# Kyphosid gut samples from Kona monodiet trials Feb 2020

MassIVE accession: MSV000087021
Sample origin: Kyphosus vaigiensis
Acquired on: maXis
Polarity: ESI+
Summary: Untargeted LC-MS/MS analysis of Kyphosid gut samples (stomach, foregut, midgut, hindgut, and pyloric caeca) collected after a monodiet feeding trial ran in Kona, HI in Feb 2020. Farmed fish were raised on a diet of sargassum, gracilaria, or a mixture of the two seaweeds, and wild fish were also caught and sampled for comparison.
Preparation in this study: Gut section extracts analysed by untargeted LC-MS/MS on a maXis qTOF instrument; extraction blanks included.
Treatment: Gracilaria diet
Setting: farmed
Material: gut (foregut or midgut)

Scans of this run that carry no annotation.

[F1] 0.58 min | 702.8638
90.9777 70
158.9642 244
226.9511 999
227.9544 29
232.9057 30
294.9383 34
300.8944 45
362.9251 140
368.8813 29
430.9125 55
436.8713 27

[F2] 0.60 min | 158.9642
88.0777 666
90.9767 604
98.0969 161
114.0922 999

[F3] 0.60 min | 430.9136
90.9770 337
98.9198 65
120.0042 73
158.9640 427
164.9213 283
166.9182 47
169.9856 665
170.9699 999
171.9785 52
177.0278 63
178.9466 42
180.8951 76
185.9591 51
186.9102 43
186.9439 43
199.9884 44
214.0048 64
216.9199 46
219.0826 119
224.8737 57
226.9521 124
238.9579 112

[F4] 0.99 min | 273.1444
113.0869 56
136.0732 67
139.0875 52
140.0839 123
156.9820 50
163.0871 62
165.1044 149
172.0971 112
179.0849 57
181.0919 54
183.1145 143
185.0945 92
197.0934 117
199.1093 190
211.1115 57
212.1171 87
213.1254 82
214.1308 999
215.1335 62
258.1202 226
273.1441 368

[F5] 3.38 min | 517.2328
86.0968 23
102.0535 31
116.0705 87
183.1123 999
184.1159 98
186.1212 28
211.1075 81
212.1071 20
213.0898 24
227.1015 67
228.1322 59
229.1176 27
312.1545 758
313.1585 159
314.1603 27
340.1495 361
341.1519 78
354.1668 42
437.2027 20
455.2145 116

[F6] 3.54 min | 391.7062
84.0818 60
86.0972 565
110.0724 999
130.0643 73
136.0778 53
143.1177 87
156.0780 133
171.1128 57
185.1644 389
186.1711 91
187.1438 358
188.1453 60
199.1772 103
221.1082 78
239.1109 54
249.0986 89
253.0883 61
267.1079 52
271.1035 408
306.1168 52
324.1314 87
382.1357 100

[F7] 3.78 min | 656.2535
86.0986 68
116.0701 50
136.0755 96
166.0881 82
173.0921 999
174.0943 71
189.0905 50
191.0495 86
209.0604 203
253.0826 134
389.1360 64
443.6719 73
543.7209 95
544.2180 98

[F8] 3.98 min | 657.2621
120.0816 40
124.0799 39
173.0919 999
174.0936 56
209.0567 92
211.0690 52
229.1567 52
253.0807 145
287.1330 80
288.1427 37
299.1357 56
301.1557 38
343.1652 788
344.1670 133
345.1721 48
427.1541 53
450.2012 41
464.2196 411
465.2245 250
466.2265 99
587.2839 136
588.2904 85

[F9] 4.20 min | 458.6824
86.0980 75
94.0639 39
122.0267 65
122.0595 133
123.0681 105
124.0759 304
129.1014 78
136.0760 49
143.0846 54
162.0207 46
191.0499 144
209.0580 254
227.1110 39
285.1244 86
298.1232 40
299.1396 50
300.1437 57
343.1652 999
344.1674 339
450.2121 82
452.2113 39

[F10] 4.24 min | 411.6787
120.0800 70
122.0590 204
123.0688 124
124.0749 136
132.0122 90
148.0063 62
156.0094 65
164.0707 75
202.0158 55
219.0450 114
236.0699 142
285.1598 56
299.1415 65
343.1658 999
344.1676 425
345.1717 62
371.1461 77

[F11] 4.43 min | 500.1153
116.0718 36
136.0779 46
282.1602 39
286.1323 42
314.1445 42
315.1328 35
326.1530 38
331.1091 33
340.1634 34
343.1652 91
346.1159 47
348.1337 55
360.1394 52
372.1359 131
373.1384 49
384.1361 34
418.1432 999
419.1437 278
420.1571 208
421.1635 44
464.2141 49
500.1173 38

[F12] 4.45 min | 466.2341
121.0892 22
212.1273 20
271.1446 43
283.1487 31
285.1599 217
286.1631 53
299.1722 25
343.1642 115
344.1727 999
345.1764 199
346.1765 30
466.2340 76

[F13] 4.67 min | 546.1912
86.0991 64
269.1195 43
299.1383 135
346.1921 351
347.1908 86
405.2054 131
406.2109 52
450.2033 39
462.2047 67
464.2191 999
465.2229 276
466.2316 257
467.2364 57

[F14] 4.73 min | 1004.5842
227.1763 300
256.1412 81
284.1364 158
306.1454 82
340.2600 398
341.2629 102
376.2218 193
385.1877 111
390.2375 72
403.1986 999
404.2023 258
411.3317 72
439.3292 298
440.3333 87
489.3082 251
490.3126 79
566.2630 393
567.2621 92
574.3981 88
602.3887 314
603.3917 76
1004.5815 279

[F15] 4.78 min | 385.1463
109.0264 40
195.0623 535
196.0665 73
213.0723 549
214.0791 55
281.0996 846
282.1007 39
299.1095 709
300.1101 65
301.1548 58
343.1685 41
385.1461 999

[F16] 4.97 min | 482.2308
152.0690 49
166.0867 43
180.1011 77
271.1438 77
299.1409 82
300.1395 40
331.1644 235
332.1673 41
341.1548 37
358.1517 34
359.1589 999
360.1639 148
361.1713 58

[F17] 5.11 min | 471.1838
136.0764 43
195.0619 272
213.0736 221
214.0791 33
281.0984 564
282.1016 118
299.1096 412
300.1136 49
367.1346 326
368.1429 58
385.1468 266
386.1473 43
471.1832 999

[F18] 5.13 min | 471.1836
84.0830 39
195.0613 463
196.0690 116
213.0731 255
281.0986 869
282.1053 130
299.1104 460
300.1138 73
367.1352 466
368.1430 88
385.1460 292
386.1492 87
471.1813 999

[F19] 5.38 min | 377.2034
97.1035 34
102.9528 23
104.9686 118
122.9791 83
359.1913 160
360.1976 34
375.1888 21
377.2025 999

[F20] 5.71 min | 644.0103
195.0629 350
213.0709 190
281.1003 999
282.1075 89
299.1074 405
367.1345 648
368.1435 179
385.1465 368
453.1696 418
471.1928 209
539.2081 302
540.2085 102
557.2104 189
561.2814 410
562.2928 153
626.2230 84
641.2575 406
642.2693 180
644.0049 182

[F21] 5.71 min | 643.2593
128.9521 60
195.0618 195
213.0784 77
281.1009 314
282.1061 61
299.1118 79
367.1348 292
385.1480 176
386.1559 68
453.1775 193
471.1877 123
539.2063 85
540.2102 55
557.2212 62
561.2852 310
562.2886 105
626.2323 75
641.2612 386
643.2551 999

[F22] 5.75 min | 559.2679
142.9392 186
165.0891 13
557.2518 16
559.2677 999

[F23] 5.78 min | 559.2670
142.9390 157
164.9213 25
401.3463 14
559.2661 999

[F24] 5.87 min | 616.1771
475.9919 14
477.9885 14
498.1450 17
499.1541 14
540.0132 48
543.1586 14
555.1753 29
556.1735 20
557.1622 434
558.1662 147
559.1706 37
559.2693 21
614.1821 68
616.1770 999

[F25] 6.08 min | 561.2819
142.9390 123
144.9361 8
160.9509 8
561.2831 999

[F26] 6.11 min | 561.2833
142.9388 124
144.9377 9
160.9477 5
561.2840 999

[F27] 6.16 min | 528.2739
528.2080 17
528.2717 999

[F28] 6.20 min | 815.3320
184.0768 69
281.0945 93
367.1372 124
453.1754 129
471.1895 82
472.1845 45
539.2055 72
557.2192 63
558.2209 35
561.2861 92
625.2418 44
626.2438 38
643.2613 44
711.2845 69
729.2974 49
815.3311 999

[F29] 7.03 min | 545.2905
142.9388 631
545.2875 999

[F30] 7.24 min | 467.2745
155.0102 77
294.3163 463
295.3187 79
296.3234 44
311.2953 50
312.3230 91
313.3288 43
421.2707 999
422.2721 284
423.2740 44
439.2761 54
448.3240 69

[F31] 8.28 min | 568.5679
95.0863 53
96.0912 35
125.1335 28
158.9636 39
184.8893 69
226.9498 37
228.2311 476
229.2345 40
310.3478 43
322.3472 465
323.3494 135
340.3561 762
341.3636 137
358.3668 106
359.3667 39
532.5488 97
533.5491 34
550.5561 999
551.5583 386
552.5695 66
568.5731 57

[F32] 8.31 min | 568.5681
109.1018 46
184.8888 43
226.9507 56
228.2314 532
229.2348 60
242.8486 28
310.3515 76
322.3473 332
323.3488 108
340.3565 712
341.3626 209
358.3701 69
532.5449 129
533.5436 46
550.5566 999
551.5599 285
552.5641 117
568.5633 66

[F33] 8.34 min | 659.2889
453.2448 40
590.5477 126
659.2869 999

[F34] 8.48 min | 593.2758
184.8905 12
252.8760 16
335.2484 9
348.2565 29
366.2594 16
448.2288 11
460.2299 23
461.2287 30
462.2405 11
492.2388 10
505.2274 30
531.2438 10
533.2538 150
534.2595 73
535.2603 11
561.2555 11
565.2856 10
590.5472 137
591.2586 25
591.5516 53
593.2756 999

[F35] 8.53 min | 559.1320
184.8883 74
344.7939 36
357.0662 46
559.1293 999

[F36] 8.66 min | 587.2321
184.8886 144
348.2569 63
366.2653 51
455.2264 53
482.2038 46
483.2142 84
484.2244 109
485.2359 122
500.2205 50
511.2109 160
512.2286 56
513.2245 139
527.2020 109
528.2133 63
529.2260 83
531.2364 47
543.2418 174
544.2577 53
545.2588 172
558.0223 64
584.3831 57
587.2272 999

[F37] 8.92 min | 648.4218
184.8873 115
190.8999 72
284.8093 48
396.2219 57
410.2289 115
411.2304 62
648.4250 999

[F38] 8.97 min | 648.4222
184.8888 77
264.2673 48
284.8121 134
410.2332 190
437.2135 45
522.5297 44
648.4244 999

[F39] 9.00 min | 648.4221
184.8899 191
284.8145 53
410.2342 204
411.2333 60
522.5289 76
648.4241 999

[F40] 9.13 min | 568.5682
95.0865 75
109.1032 61
184.8881 59
228.2329 397
229.2343 76
284.8130 43
285.8184 46
310.3492 46
322.3461 316
323.3494 98
340.3560 802
341.3614 210
358.3715 119
359.3749 54
532.5392 63
533.5475 83
550.5560 999
551.5605 297
552.5583 40
568.5671 89

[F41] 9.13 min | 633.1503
145.0497 34
184.8888 66
466.4590 44
633.1504 999

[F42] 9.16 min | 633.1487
145.0504 49
184.8893 115
633.1512 999

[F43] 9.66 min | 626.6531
190.9010 206
289.9408 32
331.9563 36
393.9775 42
394.9730 79
413.9693 39
415.9696 28
416.9738 27
455.9904 30
456.9924 27
458.9896 27
477.9916 26
478.9868 64
479.9983 52
541.0034 147
542.0156 95
559.0152 52
560.0214 46
622.0193 42
623.0294 999
624.0349 929
625.0391 141

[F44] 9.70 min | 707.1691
184.0742 36
605.4072 34
705.6077 40
707.1695 999

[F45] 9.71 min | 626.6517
125.9915 29
190.9027 182
191.9025 28
284.8125 25
287.9498 25
331.9528 39
332.9409 30
334.9449 27
351.9686 28
456.9862 39
477.9922 96
478.9879 59
540.0088 45
541.0123 108
542.0162 87
559.0027 25
559.0305 41
560.0227 39
622.0270 37
623.0327 999
624.0334 834
625.0358 98

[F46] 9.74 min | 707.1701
284.8126 40
301.0592 41
522.4235 50
604.3939 53
707.1678 999

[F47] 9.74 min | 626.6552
190.9023 132
329.9543 30
331.9493 29
414.9643 24
415.9745 35
416.9708 45
456.9895 30
457.9973 25
477.0005 42
477.9871 29
478.9910 56
479.9950 22
540.0010 43
541.0076 132
542.0112 71
558.0136 34
559.0212 36
560.0182 44
622.0214 49
623.0310 999
624.0341 826
625.0367 106

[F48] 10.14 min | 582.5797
80.9495 57
95.0871 44
242.2491 267
243.2531 67
316.3224 69
322.3464 256
323.3529 46
326.3405 47
338.3057 999
339.3087 208
340.3586 359
341.3611 93
354.3734 43
358.3664 62
546.5518 54
558.0117 149
562.5568 109
564.5705 674
565.5744 320
566.5778 72
580.5621 48
582.5883 60

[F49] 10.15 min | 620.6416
269.9364 40
287.9481 38
289.9427 46
290.9291 36
291.9385 45
331.9547 110
333.9488 56
351.9601 86
353.9559 57
373.9643 43
393.9717 220
395.9655 42
411.9821 40
413.9767 151
415.9728 142
455.9883 171
457.9835 50
475.9948 178
477.9887 382
540.0062 999
541.0088 114
558.0162 366

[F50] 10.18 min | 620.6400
269.9368 36
289.9444 67
291.9377 47
292.9224 30
329.9564 40
331.9530 87
333.9482 51
351.9598 92
353.9575 40
373.9652 36
393.9709 205
413.9774 131
415.9730 157
455.9871 195
457.9831 62
475.9929 213
477.9899 336
478.9891 47
540.0066 999
541.0096 119
558.0175 330
559.0198 40

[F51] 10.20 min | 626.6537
190.9011 392
191.9054 28
208.9111 49
247.9353 29
269.9346 31
289.9466 36
291.9446 36
393.9729 48
413.9793 35
456.9907 31
457.9876 38
476.9996 33
477.9869 53
478.9878 36
541.0045 127
542.0071 67
559.0228 38
560.0150 29
622.0332 55
623.0294 971
624.0326 999
625.0341 114

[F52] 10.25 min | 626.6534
188.9085 53
190.9021 447
191.9039 73
208.9128 56
269.9311 39
284.8145 40
288.9983 44
289.9421 36
331.9558 59
342.7671 35
353.9622 40
477.0040 52
477.9883 36
478.9914 73
540.0051 69
541.0064 150
542.0146 119
559.0231 73
622.0259 56
623.0315 999
624.0320 867
625.0346 132

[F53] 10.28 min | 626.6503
184.8907 49
190.9009 508
191.9028 72
284.8088 41
287.9503 37
290.9326 36
330.9627 44
332.9462 36
394.9716 44
413.9758 64
456.9911 40
478.0006 45
478.9914 56
539.9981 66
541.0041 134
542.0150 53
559.0173 71
560.0195 56
622.0283 79
623.0306 999
624.0326 782
625.0324 116

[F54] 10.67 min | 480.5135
82.9465 18
176.0667 27
184.8873 34
223.0948 19
228.2314 19
256.2625 107
480.5144 999

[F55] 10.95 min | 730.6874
90.9769 180
158.9643 999
176.0692 49
190.9006 60
216.9193 55
218.9177 58
226.9513 752
660.5867 55
686.4474 55
727.5106 70

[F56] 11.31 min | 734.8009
90.9783 118
158.9633 361
200.9508 23
226.9512 999
227.9520 52
294.9353 50
362.9244 130
430.9161 51
673.5005 34
691.5036 25

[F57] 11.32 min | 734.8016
90.9777 43
158.9635 298
200.9521 57
226.9510 999
227.9561 48
294.9386 50
362.9269 111
430.9131 57
673.5090 26
691.5051 47

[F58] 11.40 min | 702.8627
90.9770 92
158.9648 343
174.0537 24
184.8906 21
200.9522 42
226.9516 999
227.9552 38
294.9381 42
362.9265 105
430.9172 41
634.4467 84

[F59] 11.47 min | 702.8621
90.9776 69
158.9640 253
200.9512 36
226.9515 999
227.9517 25
294.9390 35
298.0237 23
362.9249 127
430.9154 37
634.4427 71
635.4482 32

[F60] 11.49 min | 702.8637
90.9784 65
158.9634 260
200.9501 30
226.9517 999
294.9398 49
362.9251 135
363.9290 25
430.9116 62
495.2637 22
634.4523 60
635.4541 37

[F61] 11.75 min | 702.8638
90.9775 70
158.9639 317
226.9513 999
227.9539 67
294.9379 61
362.9271 158
430.9118 64
634.4468 41

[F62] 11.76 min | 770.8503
90.9773 40
158.9643 223
226.9511 999
227.9548 33
294.9364 42
362.9272 233
430.9121 117
634.4455 28

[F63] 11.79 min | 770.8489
90.9778 33
158.9637 250
226.9509 999
227.9546 55
228.9552 23
294.9359 68
362.9266 231
430.9139 115
